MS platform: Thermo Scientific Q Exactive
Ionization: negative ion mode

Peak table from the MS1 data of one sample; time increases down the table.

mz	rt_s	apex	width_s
86.051	743	2.2e5	19
275.108	743	1.9e5	14
327.088	743	1.8e5	22
159.077	743	1.7e5	19
430.177	743	1.6e5	17
93.038	743	1.3e5	14
214.072	743	1.2e5	21
154.123	743	8.1e4	11
232.013	743	7.6e4	27
326.097	743	7.2e4	18
307.112	745	4.7e5	10
239.077	745	3.2e5	21
229.066	745	2.1e5	19
232.077	745	2.1e5	21
228.082	745	1.9e5	21
278.118	745	1.9e5	18
151.059	745	1.7e5	19
350.155	745	1.5e5	24
165.059	745	1.4e5	15
372.160	745	1.2e5	7
379.380	745	1.1e5	18
230.078	745	1.1e5	7
108.029	745	1.1e5	30
107.053	745	9.0e4	12
138.067	745	8.9e4	10
116.035	745	8.7e4	52
331.182	745	7.7e4	10
557.243	745	7.5e4	4
251.097	745	7.3e4	19
157.050	745	7.3e4	14
116.034	745	6.2e4	7
77.015	746	3.9e5	26
121.032	746	2.2e5	18
76.028	746	2.1e5	19
564.233	746	2.0e5	25
223.156	746	2.0e5	28
211.072	746	1.7e5	10
130.041	746	1.5e5	21
201.071	746	1.2e5	25
185.040	746	1.2e5	17
579.224	746	8.0e4	10
91.004	746	8.0e4	7
183.060	747	3.5e5	21
212.068	747	3.5e5	27
105.004	747	2.3e5	8
377.139	747	1.8e5	25
222.945	747	1.5e5	11
343.065	747	1.4e5	11
152.055	747	1.3e5	21
134.036	747	1.2e5	30
343.074	747	9.5e4	8
92.025	747	8.5e4	6
217.030	747	7.5e4	28
168.066	747	7.5e4	27
395.105	747	6.7e4	12
165.056	747	6.0e4	6
152.035	747	6.0e4	95
168.072	747	5.5e4	14
106.014	747	5.4e4	17
121.041	747	5.3e4	25
220.949	749	4.4e5	8
219.010	749	1.8e5	13
564.224	749	1.8e5	28
243.082	749	1.7e5	24
247.948	749	1.2e5	11
378.913	749	1.1e5	7
73.996	749	8.5e4	17
567.233	749	7.3e4	6
165.050	749	6.3e4	45
120.987	749	5.6e4	7
121.014	749	5.3e4	101
143.023	750	3.1e5	21
152.046	750	2.0e5	25
199.055	750	1.0e5	14
171.102	750	9.4e4	148
96.009	750	6.0e4	23
166.026	750	5.5e4	20
210.999	750	4.3e4	30
137.027	752	9.5e4	27
74.015	752	7.1e4	30
305.023	752	7.0e4	34
114.056	752	7.0e4	20
563.230	752	6.0e4	28
284.267	752	4.7e4	7
258.073	752	4.6e4	10
400.155	752	4.2e4	11
165.019	753	3.8e5	10
72.993	753	3.4e5	19
262.123	753	1.4e5	10
148.044	753	9.4e4	39
147.039	753	6.1e4	49
376.142	753	5.5e4	25
213.186	753	4.9e4	57
244.113	754	3.9e5	21
197.040	754	1.6e5	24
393.142	754	1.5e5	35
322.144	754	9.5e4	11
134.865	754	9.1e4	29
331.097	754	6.1e4	9
183.005	754	5.2e4	82
